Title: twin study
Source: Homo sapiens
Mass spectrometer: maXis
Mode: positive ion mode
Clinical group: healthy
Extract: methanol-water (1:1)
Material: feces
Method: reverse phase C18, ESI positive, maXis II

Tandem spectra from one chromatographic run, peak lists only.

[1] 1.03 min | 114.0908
90.9467  17, 114.0907  100

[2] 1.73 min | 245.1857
84.0772  10, 86.0972  100, 97.9929  7, 116.0005  7, 141.0963  10, 143.9510  12, 147.9926  12, 151.0088  9, 159.0127  10, 167.0277  7, 170.1697  10, 176.0296  11, 182.1635  8, 188.9971  7, 199.0685  12, 203.1288  10, 205.0525  15, 238.9963  8

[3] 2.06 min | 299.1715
95.0869  2, 97.0565  2, 110.0651  2, 115.0926  2, 130.0653  2, 164.0791  2, 181.1289  2, 207.1160  2, 234.0636  2, 235.1443  2, 257.2524  2, 262.0928  2, 281.1581  2, 287.7757  2, 295.1633  3, 296.1878  2, 297.1786  11, 299.1723  100

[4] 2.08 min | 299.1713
84.0801  4, 95.0418  3, 123.1245  4, 152.1500  4, 164.0950  4, 183.1087  5, 197.1231  4, 198.1098  4, 199.1196  5, 214.1042  4, 233.0412  5, 237.1219  4, 247.0738  3, 254.1980  4, 281.1612  5, 292.1447  4, 293.1115  5, 299.1730  100

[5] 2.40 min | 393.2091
84.0378  9, 84.0797  9, 111.0245  11, 121.0692  11, 129.0993  18, 136.0712  10, 159.0478  10, 165.0572  13, 185.1623  17, 201.1183  10, 202.1193  10, 213.1590  13, 279.1352  23, 286.1246  12, 295.1605  21, 391.1620  13, 391.2142  13, 393.2092  100

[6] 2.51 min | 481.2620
84.0804  9, 86.0928  4, 128.0610  4, 155.1239  4, 162.0941  5, 194.0882  5, 203.1148  4, 207.0549  7, 233.0481  4, 261.0448  5, 297.1248  4, 298.1443  5, 300.1856  4, 321.6841  4, 379.6829  4, 407.2165  6, 479.2239  4, 481.2617  100

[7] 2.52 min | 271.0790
97.0967  15, 129.1009  9, 140.0271  11, 144.0822  10, 159.0912  9, 175.1265  12, 176.0467  9, 184.0610  11, 208.1359  9, 226.1766  9, 232.1472  10, 245.1436  13, 247.0264  10, 249.1926  10, 257.1167  9, 262.1071  10, 269.1280  10, 271.0791  100

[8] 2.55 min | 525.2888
84.0437  9, 86.0942  11, 114.1018  9, 120.0810  7, 141.0572  7, 159.0968  7, 171.1103  9, 225.1763  7, 262.1053  7, 279.1327  8, 306.9551  9, 447.1836  11, 465.2090  7, 492.8806  8, 522.1766  8, 522.3158  8, 523.6800  7, 525.2889  100

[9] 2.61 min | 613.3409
86.0966  14, 120.0792  10, 133.0819  7, 161.0895  8, 209.1159  7, 227.1214  13, 229.1515  13, 259.0122  8, 274.1945  7, 279.1335  8, 283.1273  7, 310.1408  7, 313.1129  9, 337.1655  8, 426.1924  7, 454.7136  7, 495.7438  8, 613.3439  100

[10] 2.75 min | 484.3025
110.0698  32, 112.0768  26, 120.0744  14, 121.0973  19, 129.0672  14, 139.0503  20, 156.0779  19, 159.0934  14, 195.0485  14, 210.1157  15, 286.1457  15, 304.1177  22, 359.1646  23, 385.2582  16, 420.2987  15, 421.2951  17, 482.2888  44, 484.3007  100

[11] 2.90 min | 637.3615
136.0736  21, 212.1269  22, 271.1105  23, 285.1561  25, 299.1423  20, 306.1603  21, 335.2072  22, 344.1730  45, 394.2181  24, 395.2156  23, 408.2247  22, 438.1999  39, 466.2373  100, 467.2340  33, 468.2471  48, 591.3199  86, 592.3226  44, 593.3268  35

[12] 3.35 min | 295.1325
107.0484  15, 121.0645  21, 147.0812  12, 148.0883  3, 149.0605  25, 150.0611  5, 167.0829  3, 187.0670  3, 213.1642  3, 214.1031  4, 263.1654  3, 275.1575  4, 288.1658  3, 291.1103  3, 293.1626  4, 293.1880  6, 293.2130  4, 295.1348  100

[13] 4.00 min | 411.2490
91.0526  21, 107.0826  13, 117.0696  4, 119.0862  46, 120.0934  6, 135.0707  4, 241.8955  4, 255.2190  5, 263.1336  7, 271.1056  4, 310.3266  7, 317.1103  4, 331.1817  6, 334.1741  3, 373.2652  5, 374.2835  6, 395.2953  4, 411.2537  100

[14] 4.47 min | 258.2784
84.9602  6, 98.1039  7, 121.0993  5, 123.1124  6, 127.0503  8, 136.0512  4, 176.0319  10, 185.0952  4, 234.1610  9, 239.1567  9, 240.2695  100, 240.8824  10, 241.2679  16, 247.0865  5

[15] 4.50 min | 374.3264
217.1617  2, 241.1265  3, 254.1226  2, 255.2311  49, 256.2344  9, 291.1263  2, 308.1738  2, 317.1906  4, 321.2557  2, 326.1313  2, 343.8882  2, 362.1322  2, 374.3285  100

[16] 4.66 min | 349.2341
176.0271  5, 196.9918  13, 286.1781  11, 291.8448  7, 303.9203  11, 309.6820  12, 315.2333  16, 318.1846  9, 333.2776  7, 349.2365  100

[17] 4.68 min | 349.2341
142.9933  9, 168.0892  12, 189.0747  10, 233.0854  11, 239.0363  9, 269.2306  9, 282.8801  15, 284.0161  5, 289.2169  17, 343.2042  8, 349.2386  100

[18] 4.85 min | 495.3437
98.9843  8, 104.1060  10, 109.0996  8, 125.1331  11, 134.9705  7, 135.1049  7, 149.0267  7, 165.0877  12, 172.1005  9, 184.0755  39, 196.0866  7, 203.1468  6, 234.1210  8, 255.0977  10, 379.1984  9, 439.3040  6, 440.3287  7, 495.3448  100

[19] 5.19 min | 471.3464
107.0854  11, 119.0859  9, 121.0946  12, 135.1158  17, 147.1150  10, 149.0981  9, 149.1289  7, 153.1241  9, 157.0941  6, 163.1004  6, 173.1316  7, 175.1546  12, 178.1675  6, 189.1613  10, 231.1401  11, 373.2507  6, 435.3186  8, 471.3490  100

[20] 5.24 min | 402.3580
81.0708  14, 85.0645  9, 107.0843  8, 109.0990  22, 121.1027  11, 135.1146  14, 149.1317  9, 201.1644  7, 217.1939  9, 223.1701  11, 249.1843  8, 283.2644  100, 284.2689  23, 285.2713  9, 323.2702  14, 359.2928  46, 360.2964  8, 402.3617  78

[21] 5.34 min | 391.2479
125.0285  9, 153.0591  9, 184.9650  4, 201.8872  4, 205.0828  9, 224.0189  9, 253.0421  11, 324.9635  9, 351.1029  8, 375.2758  10, 391.2453  100

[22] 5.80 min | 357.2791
93.0713  8, 95.0855  12, 111.0751  8, 119.0863  12, 131.0794  8, 150.1427  8, 173.1152  7, 175.1511  10, 179.1089  7, 195.1374  8, 201.1598  12, 221.1530  12, 249.1868  13, 295.2574  8, 339.2668  9, 355.2757  10, 355.3024  10, 357.2803  100

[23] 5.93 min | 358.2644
81.0695  63, 87.0438  67, 90.9470  47, 98.9729  59, 104.9996  39, 115.0049  41, 116.9825  29, 151.1531  100, 168.1091  43, 184.8754  43, 189.1086  96, 198.1140  69, 284.1247  45, 290.0278  29, 299.2041  61, 312.2940  41, 355.0270  63

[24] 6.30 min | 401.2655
95.0479  10, 102.0742  14, 113.0584  12, 147.0659  6, 233.0666  13, 263.2054  10, 341.2398  7, 401.2708  100

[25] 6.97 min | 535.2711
376.1682  2, 389.1784  5, 390.1802  2, 403.1913  2, 404.1982  3, 405.1715  2, 405.2084  5, 406.2152  2, 419.2241  4, 420.2297  4, 421.2370  2, 433.2059  2, 434.2490  2, 435.2548  5, 447.2204  8, 448.2258  3, 507.2797  5, 535.2711  100

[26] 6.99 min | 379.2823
127.0204  11, 139.0522  5, 141.0730  10, 142.9954  18, 159.0137  9, 179.0709  7, 189.0025  9, 209.0585  10, 248.0370  11, 255.1301  8, 269.1104  5, 297.1672  5, 321.1715  12, 339.1867  12, 354.1918  14, 357.1984  5, 358.1570  11, 379.2791  100

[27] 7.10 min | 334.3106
95.0837  18, 117.0731  12, 202.8638  9, 227.2009  16, 262.2239  11, 266.2926  11, 334.3123  100

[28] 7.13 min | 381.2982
122.9727  11, 128.9857  11, 130.0656  13, 161.0038  11, 161.9865  11, 163.1133  11, 169.0365  12, 177.0239  9, 181.0278  11, 183.0297  14, 189.0090  10, 190.0231  13, 190.9954  11, 255.0884  10, 323.1431  10, 337.1938  9, 341.1650  11, 381.2998  100

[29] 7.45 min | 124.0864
83.0568  10, 124.0869  100

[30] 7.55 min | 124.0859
83.0594  14, 124.0874  100

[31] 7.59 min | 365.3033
95.0966  62, 133.0160  91, 137.1314  79, 188.0707  91, 217.2045  65, 340.2736  35, 359.2529  100, 363.2893  50

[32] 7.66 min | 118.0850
108.0179  20, 118.0862  100

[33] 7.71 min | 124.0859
83.0578  5, 124.0860  100

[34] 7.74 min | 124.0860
84.0601  8, 124.0857  100

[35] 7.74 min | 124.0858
83.0589  16, 124.0863  100

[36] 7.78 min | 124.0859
123.0846  7, 123.0979  8, 123.8681  5, 123.9621  12, 124.0386  12, 124.0867  100

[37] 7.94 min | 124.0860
83.0600  24, 124.0882  100

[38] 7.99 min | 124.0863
108.0559  5, 124.0855  100

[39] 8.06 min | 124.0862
107.0542  5, 124.0872  100

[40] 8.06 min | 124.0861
83.0611  8, 124.0859  100

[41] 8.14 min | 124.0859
83.0634  5, 124.0864  100

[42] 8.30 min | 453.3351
187.0356  100, 188.0395  7, 453.3369  88

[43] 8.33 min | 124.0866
83.0599  4, 124.0868  100

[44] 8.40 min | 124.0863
108.0638  2, 124.0861  100

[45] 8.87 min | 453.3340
137.0456  5, 137.0606  5, 152.9564  7, 182.0880  7, 187.0360  100, 188.0404  19, 235.1384  5, 265.1063  4, 284.8186  7, 453.3383  60

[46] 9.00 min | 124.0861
109.0499  2, 124.0858  100

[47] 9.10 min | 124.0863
84.0415  4, 124.0864  100

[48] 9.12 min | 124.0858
84.0383  3, 121.9645  4, 124.0862  100

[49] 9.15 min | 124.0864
123.0916  10, 123.9634  8, 124.0347  3, 124.0541  3, 124.0868  100

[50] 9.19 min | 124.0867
83.0608  2, 124.0861  100

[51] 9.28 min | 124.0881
123.0916  17, 123.9597  2, 124.0885  100

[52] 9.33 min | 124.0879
84.0428  5, 111.0586  4, 124.0880  100

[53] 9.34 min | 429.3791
133.1018  3, 135.0818  4, 137.0974  6, 149.1035  3, 163.1129  9, 164.0850  3, 165.0936  52, 177.1037  3, 191.1085  5, 205.1252  5, 206.1323  3, 219.1424  3, 233.1556  5, 247.1729  5, 303.2393  5, 411.3708  4, 427.1993  3, 429.3773  100

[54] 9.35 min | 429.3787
135.0793  2, 161.0973  2, 163.1146  5, 165.0929  38, 166.0988  2, 177.0932  2, 191.1076  4, 203.1120  2, 205.1257  5, 220.1445  2, 247.1752  2, 275.1993  2, 289.2238  2, 373.3153  4, 401.3532  3, 411.3640  4, 427.3089  3, 429.3785  100

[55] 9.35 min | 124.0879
95.0515  2, 124.0882  100

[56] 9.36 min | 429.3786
136.0884  3, 137.0966  3, 149.0983  4, 163.1151  8, 164.0848  4, 165.0940  49, 166.0983  5, 191.1069  3, 205.1235  7, 219.1400  5, 247.1795  3, 261.1852  3, 275.2147  3, 289.2186  3, 345.2879  3, 401.3395  3, 427.3111  5, 429.3778  100

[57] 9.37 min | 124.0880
123.0926  13, 123.9662  2, 124.0367  7, 124.0542  3, 124.0880  100

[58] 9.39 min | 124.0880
83.0555  3, 84.0382  4, 124.0877  100

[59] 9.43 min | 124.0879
123.0579  4, 123.0935  18, 123.9648  7, 124.0434  5, 124.0881  100

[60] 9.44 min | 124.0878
100.9508  3, 124.0867  100
